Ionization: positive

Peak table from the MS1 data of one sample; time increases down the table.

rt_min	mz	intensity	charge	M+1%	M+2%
6.55	301.141	6.9e3	-	-	-
6.55	605.548	5.9e3	1	44	-
6.55	508.300	2.9e3	-	-	-
6.56	411.093	1.7e4	1	37	23
6.56	342.336	1.5e4	1	22	-
6.56	371.101	3.4e3	1	34	25
6.56	752.515	3.2e3	-	-	-
6.56	355.068	3.0e3	-	-	-
6.56	452.372	1.5e4	1	27	6
6.56	117.959	3.4e3	-	-	-
6.57	272.936	4.7e3	-	-	-
6.57	471.331	4.6e3	-	-	-
6.57	546.276	3.1e3	-	-	-
6.58	274.656	5.6e3	-	-	-
6.58	326.379	5.2e3	1	22	-
6.58	126.990	3.8e3	-	-	-
6.58	256.954	2.9e3	-	-	-
6.59	524.295	1.5e4	1	25	-
6.59	237.002	3.2e3	-	-	-
6.59	562.243	3.2e3	-	-	-
6.60	255.942	7.5e3	-	-	-
6.60	437.198	2.9e3	-	-	-
6.61	218.148	2.9e3	-	-	-
6.61	358.368	5.8e3	1	24	-
6.61	414.357	4.9e3	1	26	-
6.61	354.280	3.3e3	-	-	-
6.61	824.533	3.0e3	1	48	-
6.62	243.644	7.8e3	2	45	-
6.62	565.253	6.0e3	1	31	-
6.62	464.703	1.1e4	-	-	-
6.62	292.300	9.5e3	1	22	-
6.62	482.237	9.0e3	-	-	-
6.62	270.609	7.7e3	-	-	-
6.62	446.301	3.4e3	-	-	-
6.62	632.218	3.3e3	1	45	-
6.63	243.647	8.5e3	-	-	-
6.63	443.245	6.9e3	-	-	-
6.63	483.285	6.9e3	2	58	-
6.63	441.204	5.7e3	1	20	-
6.63	530.358	5.2e3	1	27	-
6.63	310.310	4.3e3	1	22	-
6.63	273.663	9.1e3	-	-	-
6.64	570.352	7.3e3	1	29	-
6.64	780.508	5.8e3	1	38	-
6.64	506.359	1.8e4	1	26	-
6.64	293.663	9.6e3	2	29	-
6.64	272.659	4.3e3	-	-	-
6.65	253.629	5.7e3	-	-	-
6.65	309.278	4.1e3	-	-	-
6.65	261.130	4.0e3	-	-	-
6.65	282.907	3.0e3	-	-	-
6.66	490.289	4.1e3	-	-	-
6.66	297.244	3.2e3	-	-	-
6.67	736.480	8.0e3	1	39	-
6.67	237.002	3.3e3	-	-	-
6.67	124.959	2.9e3	-	-	-
6.67	274.656	1.7e4	2	27	-
6.68	605.554	6.2e3	1	47	-
6.68	594.306	4.1e3	-	-	-
6.68	752.507	2.9e3	-	-	-
6.69	692.457	7.0e3	1	36	10
6.69	272.936	4.2e3	-	-	-
6.70	343.226	4.5e3	1	34	-
6.70	349.293	1.4e4	-	-	-
6.70	330.247	5.3e3	-	-	-
6.70	343.222	4.9e3	-	-	-
6.70	722.504	3.4e3	1	42	-
6.70	389.219	3.3e3	-	-	-
6.71	350.324	2.1e4	1	21	-
6.71	151.096	7.1e3	-	-	-
6.71	394.354	4.8e3	1	28	-
6.72	482.232	7.8e3	-	-	-
6.72	464.703	6.1e3	-	-	-
6.72	570.245	3.8e3	1	36	-
6.72	228.229	6.9e3	-	-	-
6.72	243.647	6.1e3	-	-	-
6.72	428.330	4.5e3	-	-	-
6.72	483.287	4.4e3	2	62	-
6.72	293.614	3.8e3	-	-	-
6.73	228.233	6.6e3	-	-	-
6.73	443.250	4.8e3	-	-	-
6.73	678.476	4.2e3	1	44	-
6.73	293.609	3.9e3	2	30	-
6.73	648.436	6.2e3	1	45	-
6.73	272.933	4.6e3	-	-	-
6.73	447.216	3.4e3	-	-	-
6.74	474.294	6.6e3	1	44	-
6.74	648.426	6.0e3	1	47	-
6.74	369.351	5.6e3	-	-	-
6.74	506.361	7.9e3	-	-	-
6.74	634.450	6.2e3	1	34	-
6.74	236.999	3.0e3	-	-	-
6.76	255.942	6.5e3	-	-	-
6.76	604.407	5.9e3	1	37	-
6.77	590.428	7.5e3	1	31	-
6.77	428.336	4.6e3	1	31	-
6.78	282.907	3.5e3	-	-	-
6.78	232.927	3.8e3	-	-	-
6.78	516.382	2.9e3	-	-	-
6.79	546.399	7.0e3	1	32	-
6.79	605.546	6.6e3	-	-	-
6.79	677.340	4.3e3	1	47	-
6.79	512.305	4.1e3	1	26	-
6.80	560.387	4.7e3	1	39	-
6.80	536.368	4.8e3	-	-	-
6.80	507.329	4.1e3	-	-	-
6.80	282.903	3.5e3	-	-	-
6.80	273.914	2.9e3	-	-	-
6.81	502.370	4.8e3	1	30	-
6.81	173.131	3.3e3	-	-	-
6.82	586.217	3.5e3	1	45	-
6.82	659.372	2.9e3	1	45	-
6.83	360.361	7.4e3	1	28	-
6.83	463.301	4.2e3	-	-	-
6.83	255.945	6.4e3	-	-	-
6.83	375.248	5.8e3	1	24	-
6.83	419.275	5.3e3	-	-	-
6.84	375.253	5.8e3	-	-	-
6.84	399.769	4.0e3	-	-	-
6.84	516.353	4.4e3	-	-	-
6.85	474.294	1.3e4	1	25	-
6.85	245.635	1.0e4	-	-	-
6.85	447.217	5.2e3	1	23	-
6.85	516.360	4.4e3	-	-	-
6.85	313.273	6.6e3	1	25	-
6.85	722.515	3.8e3	1	50	23
6.85	280.300	3.1e3	-	-	-
6.86	507.266	4.4e3	-	-	-
6.86	523.233	4.2e3	-	-	-
6.86	262.123	3.2e3	-	-	-
6.86	218.151	3.4e3	-	-	-
6.87	260.638	1.4e4	-	-	-
6.87	520.272	7.8e3	1	25	-
6.87	354.285	3.5e3	-	-	-
6.87	709.496	3.2e3	-	-	-
6.88	477.227	6.1e3	-	-	-
6.88	505.302	4.7e3	-	-	-
6.88	504.305	1.7e4	-	-	-
6.89	330.246	7.0e3	-	-	-
6.89	261.133	6.2e3	-	-	-
6.89	490.328	5.2e3	1	29	-
6.90	323.637	3.4e3	2	39	-
6.90	608.321	7.8e3	1	30	-
6.90	524.607	4.6e3	-	-	-
6.90	124.961	3.5e3	-	-	-
6.92	312.361	6.2e3	-	-	-
6.92	472.358	4.1e3	-	-	-
6.92	197.916	3.4e3	-	-	-
6.92	124.957	2.9e3	-	-	-
6.94	225.911	1.1e4	-	-	-
6.94	413.271	5.0e3	-	-	-
6.94	400.379	4.4e3	1	26	-
6.94	428.328	4.4e3	-	-	-
6.94	115.963	8.1e3	1	14	-
6.94	628.536	3.6e3	-	-	-
6.94	126.993	3.4e3	-	-	-
6.94	516.383	3.3e3	-	-	-
6.95	128.018	5.4e3	-	-	-
6.95	282.903	3.5e3	-	-	-
6.95	124.961	3.2e3	-	-	-
6.95	125.085	7.6e3	-	-	-
6.96	309.203	7.6e3	-	-	-
6.96	478.329	5.9e3	1	25	-
6.96	472.367	3.5e3	-	-	-
6.96	238.943	3.0e3	-	-	-
6.97	215.093	5.3e3	-	-	-
6.97	297.238	3.8e3	-	-	-
6.97	272.933	3.4e3	-	-	-
6.97	359.240	3.0e3	-	-	-
6.97	480.401	4.9e3	1	30	-
6.98	218.148	3.3e3	-	-	-
6.98	548.296	3.0e3	-	-	-
6.98	389.232	2.9e3	-	-	-
6.99	628.379	4.6e3	1	32	-
7.00	441.189	1.1e4	1	23	-
7.00	285.241	7.3e3	1	20	-
7.00	387.207	3.9e3	-	-	-
7.00	425.426	6.3e3	-	-	-
7.00	550.386	4.1e3	-	-	-
7.00	329.156	3.4e3	-	-	-
7.01	229.142	1.8e4	-	-	-
7.01	101.950	1.6e4	-	-	-
7.01	198.939	1.6e4	-	-	-
7.01	151.033	1.5e4	-	-	-
7.02	566.275	1.7e4	1	30	7
7.02	782.563	1.6e4	1	41	13
7.02	448.291	1.1e4	-	-	-
7.02	808.581	1.1e4	1	42	-
7.02	588.256	6.4e3	-	-	-
7.02	583.265	6.0e3	1	25	-
7.02	403.229	4.3e3	-	-	-
7.02	279.612	4.0e3	-	-	-
7.02	605.244	3.6e3	-	-	-
7.02	572.367	3.3e3	-	-	-
7.02	258.130	2.9e3	-	-	-
7.02	538.244	1.7e4	1	28	43
7.02	269.643	1.7e4	2	28	-
7.02	310.309	1.7e4	1	23	-
7.02	273.163	8.7e3	-	-	-
7.02	502.296	6.2e3	-	-	-
